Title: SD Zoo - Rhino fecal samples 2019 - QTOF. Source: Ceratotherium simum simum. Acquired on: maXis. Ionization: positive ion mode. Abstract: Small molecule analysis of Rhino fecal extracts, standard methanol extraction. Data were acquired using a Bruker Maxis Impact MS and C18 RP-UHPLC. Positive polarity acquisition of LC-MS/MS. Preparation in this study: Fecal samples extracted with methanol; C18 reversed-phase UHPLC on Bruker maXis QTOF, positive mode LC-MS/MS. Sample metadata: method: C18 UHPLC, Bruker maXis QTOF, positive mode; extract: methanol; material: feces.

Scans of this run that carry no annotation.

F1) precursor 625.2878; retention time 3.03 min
(331.954 20)
(351.957 14)
(393.973 33)
(413.976 20)
(415.976 18)
(455.987 31)
(457.981 12)
(475.994 47)
(477.990 52)
(478.986 15)
(540.005 136)
(541.007 22)
(558.017 50)
(622.028 1000)
(623.032 266)

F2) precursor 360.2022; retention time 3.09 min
(95.052 28)
(100.075 23)
(101.062 74)
(110.062 54)
(126.090 53)
(127.093 30)
(128.071 1000)
(129.075 82)
(130.078 37)
(138.054 27)
(152.072 24)
(156.066 326)
(157.071 38)
(174.078 125)
(181.080 24)
(201.123 50)
(302.194 30)
(314.191 43)
(340.208 26)
(342.228 40)
(344.175 41)
(360.207 31)

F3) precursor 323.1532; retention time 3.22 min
(83.086 70)
(123.081 67)
(124.076 160)
(136.077 476)
(147.045 70)
(147.080 48)
(164.072 1000)
(165.075 100)
(176.145 49)
(182.080 215)
(204.138 225)
(205.142 54)
(219.097 49)
(222.150 94)
(235.132 49)
(247.058 49)
(261.153 51)

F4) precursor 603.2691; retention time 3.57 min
(209.078 16)
(227.057 191)
(228.063 23)
(245.070 412)
(246.076 54)
(255.125 16)
(263.079 570)
(264.083 99)
(265.082 21)
(271.114 15)
(281.092 62)
(329.094 15)
(329.154 19)
(395.138 16)
(415.164 1000)
(416.168 246)
(417.180 40)
(419.162 18)
(433.175 50)
(434.164 17)

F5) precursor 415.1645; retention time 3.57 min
(153.023 57)
(181.084 32)
(183.062 42)
(189.046 80)
(209.049 268)
(209.090 41)
(210.084 41)
(223.095 33)
(227.059 505)
(228.063 44)
(245.070 945)
(246.071 121)
(247.076 55)
(263.048 37)
(263.081 1000)
(264.082 56)
(267.118 31)
(281.090 64)
(413.211 42)
(415.164 62)

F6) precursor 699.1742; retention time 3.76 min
(123.041 54)
(198.088 75)
(285.103 61)
(325.076 123)
(343.086 191)
(344.087 60)
(348.178 100)
(353.099 51)
(365.190 57)
(366.181 51)
(367.208 182)
(369.062 274)
(369.227 57)
(370.069 72)
(370.213 51)
(383.189 57)
(387.076 1000)
(388.084 115)
(699.171 80)

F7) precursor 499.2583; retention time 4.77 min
(183.063 26)
(195.098 27)
(231.090 53)
(239.093 24)
(251.095 90)
(251.125 30)
(257.105 42)
(267.121 74)
(269.105 465)
(270.111 70)
(271.115 33)
(287.117 569)
(288.117 86)
(289.130 27)
(305.128 1000)
(306.130 106)
(307.124 29)
(309.118 28)
(323.135 101)
(324.143 34)
(497.267 24)
(499.260 104)

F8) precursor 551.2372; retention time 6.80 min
(121.064 392)
(123.041 352)
(123.079 211)
(137.058 307)
(179.069 291)
(181.084 303)
(237.110 221)
(251.129 261)
(253.138 361)
(293.132 282)
(307.152 258)
(451.213 221)
(465.231 235)
(479.246 293)
(492.246 244)
(493.219 329)
(508.232 211)
(522.260 387)
(523.273 1000)
(525.270 340)
(533.255 303)
(549.356 244)

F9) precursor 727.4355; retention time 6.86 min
(89.061 42)
(123.042 79)
(133.086 82)
(137.056 60)
(144.073 33)
(177.087 49)
(177.114 61)
(181.082 46)
(193.086 34)
(195.102 33)
(197.077 56)
(209.076 41)
(211.096 39)
(237.111 43)
(247.207 36)
(255.120 54)
(291.233 35)
(293.133 36)
(313.163 42)
(369.190 37)
(425.210 36)
(727.433 1000)

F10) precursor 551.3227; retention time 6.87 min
(123.042 213)
(123.082 246)
(137.057 170)
(177.088 141)
(181.084 183)
(193.083 177)
(197.078 169)
(221.114 177)
(233.123 140)
(235.133 164)
(237.110 409)
(249.106 163)
(251.086 203)
(251.129 223)
(493.222 146)
(507.244 164)
(523.266 330)
(524.276 184)
(525.296 187)
(549.270 143)
(549.313 230)
(551.326 1000)

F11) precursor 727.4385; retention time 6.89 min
(87.045 29)
(121.063 31)
(123.044 61)
(133.087 36)
(137.058 26)
(139.076 24)
(149.094 29)
(164.081 25)
(181.083 28)
(197.080 63)
(209.080 48)
(211.093 29)
(223.092 33)
(235.131 26)
(239.141 26)
(247.200 23)
(251.127 31)
(295.151 28)
(353.170 25)
(409.186 27)
(724.915 28)
(727.435 1000)

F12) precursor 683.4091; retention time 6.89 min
(123.042 63)
(123.079 22)
(133.084 23)
(137.058 29)
(144.077 36)
(163.113 31)
(195.101 25)
(197.079 41)
(209.077 22)
(235.128 24)
(277.102 23)
(279.152 30)
(295.149 27)
(323.139 29)
(351.181 23)
(353.184 24)
(367.177 21)
(369.181 21)
(381.191 23)
(397.190 41)
(681.377 31)
(683.410 1000)

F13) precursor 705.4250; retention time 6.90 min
(123.040 47)
(133.084 28)
(137.056 23)
(181.083 71)
(195.101 31)
(211.096 28)
(237.108 45)
(255.124 56)
(267.120 52)
(269.133 26)
(293.173 23)
(295.150 30)
(311.139 27)
(313.165 32)
(327.181 33)
(329.156 35)
(363.173 25)
(385.185 37)
(387.196 26)
(399.199 32)
(703.358 24)
(705.420 1000)

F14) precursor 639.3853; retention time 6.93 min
(107.086 50)
(121.064 74)
(123.044 47)
(144.078 52)
(163.069 52)
(181.084 105)
(193.084 53)
(197.078 91)
(223.095 54)
(239.093 51)
(279.120 77)
(309.137 55)
(311.146 55)
(339.217 66)
(341.158 82)
(351.173 49)
(353.156 59)
(353.201 62)
(636.414 48)
(637.400 50)
(637.446 83)
(639.382 1000)

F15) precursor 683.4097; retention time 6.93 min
(89.061 57)
(123.040 89)
(137.059 104)
(155.101 61)
(181.085 58)
(193.083 54)
(197.078 88)
(207.104 86)
(209.079 135)
(223.092 94)
(237.110 188)
(253.103 56)
(267.118 61)
(279.161 73)
(299.146 66)
(311.142 63)
(323.147 66)
(341.156 63)
(381.191 63)
(680.430 72)
(681.317 86)
(683.410 1000)

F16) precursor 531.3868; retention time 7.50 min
(95.088 32)
(123.041 91)
(123.085 31)
(137.059 38)
(165.084 26)
(181.081 85)
(193.081 46)
(197.077 113)
(209.077 24)
(211.095 57)
(239.091 38)
(251.123 25)
(255.118 52)
(267.120 34)
(271.114 27)
(279.127 27)
(325.176 24)
(329.144 33)
(339.181 27)
(403.194 28)
(529.259 45)
(531.387 1000)

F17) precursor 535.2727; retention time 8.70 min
(99.081 43)
(123.041 181)
(137.060 46)
(165.055 43)
(173.136 55)
(181.083 105)
(195.100 91)
(197.075 49)
(211.093 108)
(221.115 54)
(235.130 83)
(237.115 48)
(253.137 48)
(255.121 115)
(269.136 54)
(277.142 43)
(295.150 43)
(329.158 52)
(343.174 43)
(533.257 57)
(533.347 58)
(535.271 1000)

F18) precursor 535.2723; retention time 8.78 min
(123.042 236)
(123.079 76)
(164.086 44)
(181.084 91)
(195.101 52)
(197.076 114)
(211.094 56)
(237.108 47)
(253.106 46)
(255.123 88)
(271.111 47)
(279.119 59)
(295.119 68)
(335.146 43)
(343.172 46)
(347.183 42)
(403.195 69)
(477.249 48)
(533.260 92)
(533.338 55)
(533.387 126)
(535.270 1000)

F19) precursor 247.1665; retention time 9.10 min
(83.065 45)
(107.059 75)
(109.069 66)
(124.087 1000)
(125.091 132)
(148.089 192)
(165.115 62)

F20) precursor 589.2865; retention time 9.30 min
(121.063 122)
(123.042 506)
(137.058 301)
(181.084 264)
(193.083 116)
(195.099 242)
(197.076 245)
(209.078 180)
(211.092 170)
(237.112 184)
(251.125 198)
(253.108 125)
(255.122 292)
(271.116 145)
(283.116 163)
(295.150 126)
(313.162 128)
(329.161 214)
(587.349 121)
(587.412 162)
(587.465 283)
(587.545 1000)

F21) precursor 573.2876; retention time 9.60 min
(121.065 817)
(123.041 1000)
(137.056 377)
(138.091 366)
(179.066 221)
(181.083 746)
(193.084 313)
(195.099 415)
(197.079 616)
(209.077 233)
(211.093 215)
(223.093 270)
(235.129 238)
(237.110 361)
(251.127 270)
(255.122 397)
(267.120 252)
(269.133 207)
(295.153 202)
(311.146 286)
(329.157 479)
(571.471 320)

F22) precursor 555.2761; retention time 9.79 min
(123.042 1000)
(163.075 250)
(177.090 259)
(179.103 256)
(181.084 576)
(193.084 457)
(195.099 351)
(197.078 361)
(209.078 385)
(235.131 437)
(237.109 444)
(251.125 314)
(253.142 198)
(255.118 351)
(267.121 299)
(295.118 214)
(295.153 349)
(309.132 337)
(311.143 280)
(427.233 230)
(553.292 267)
(555.273 244)

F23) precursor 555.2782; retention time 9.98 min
(121.063 314)
(123.041 1000)
(137.059 386)
(165.052 339)
(177.088 231)
(179.105 256)
(181.084 701)
(193.082 296)
(195.100 396)
(197.077 325)
(209.080 301)
(235.130 336)
(237.109 523)
(239.123 245)
(251.126 379)
(253.107 264)
(255.121 371)
(283.114 235)
(295.151 264)
(311.144 386)
(313.161 262)
(553.292 268)

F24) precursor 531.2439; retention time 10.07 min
(123.042 1000)
(137.057 488)
(165.053 177)
(181.083 474)
(183.062 195)
(193.084 265)
(195.098 242)
(197.079 796)
(209.079 224)
(211.093 380)
(223.093 192)
(237.110 254)
(251.125 209)
(255.121 524)
(267.119 168)
(269.135 279)
(271.113 244)
(325.167 169)
(329.154 248)
(529.260 196)
(529.419 364)
(529.457 473)

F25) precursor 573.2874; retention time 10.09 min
(121.063 387)
(123.042 1000)
(137.058 357)
(165.052 184)
(177.087 178)
(179.066 187)
(181.083 654)
(183.063 218)
(195.098 334)
(197.079 423)
(209.078 371)
(211.094 319)
(223.091 235)
(237.111 550)
(253.107 207)
(255.119 566)
(267.121 186)
(295.151 395)
(309.169 244)
(311.147 313)
(329.156 522)
(571.474 270)

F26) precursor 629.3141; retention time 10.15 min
(121.064 218)
(123.042 1000)
(137.058 451)
(181.085 438)
(193.083 243)
(195.100 479)
(197.077 552)
(209.078 385)
(211.094 245)
(223.095 341)
(235.131 246)
(237.109 499)
(251.127 350)
(253.105 258)
(253.139 242)
(255.121 559)
(267.123 268)
(281.139 233)
(295.152 331)
(313.161 411)
(329.158 741)
(627.534 268)

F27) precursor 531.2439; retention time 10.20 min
(123.041 1000)
(137.057 470)
(138.063 161)
(165.053 164)
(179.066 249)
(181.084 377)
(193.084 260)
(195.101 306)
(197.077 427)
(209.078 229)
(211.094 267)
(223.094 194)
(237.109 292)
(251.125 184)
(253.106 181)
(255.119 585)
(267.121 257)
(295.154 169)
(329.156 175)
(339.176 191)
(343.175 215)
(529.443 261)

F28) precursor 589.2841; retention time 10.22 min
(123.042 1000)
(137.057 578)
(163.073 219)
(165.051 238)
(181.085 725)
(193.084 240)
(195.100 627)
(197.079 567)
(209.079 365)
(211.092 347)
(235.129 227)
(237.111 397)
(251.126 224)
(255.119 584)
(269.137 257)
(271.117 282)
(311.146 234)
(325.163 296)
(329.157 686)
(341.160 240)
(587.453 242)
(587.499 445)

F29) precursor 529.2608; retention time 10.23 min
(121.062 182)
(123.042 1000)
(137.058 600)
(165.053 229)
(179.068 294)
(179.105 239)
(181.084 541)
(183.063 203)
(193.080 199)
(195.100 325)
(197.077 411)
(209.080 624)
(211.094 391)
(221.114 197)
(223.095 378)
(237.110 289)
(255.122 332)
(267.120 297)
(271.118 180)
(279.120 207)
(283.115 185)
(329.153 186)

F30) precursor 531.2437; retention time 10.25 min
(123.042 1000)
(137.056 444)
(179.069 285)
(179.104 201)
(181.084 547)
(193.084 248)
(195.099 250)
(197.080 537)
(209.078 536)
(211.095 379)
(237.110 329)
(253.106 209)
(253.141 178)
(255.121 646)
(267.119 180)
(271.117 207)
(283.116 228)
(325.161 168)
(329.158 309)
(529.268 171)
(529.416 301)
(529.460 268)
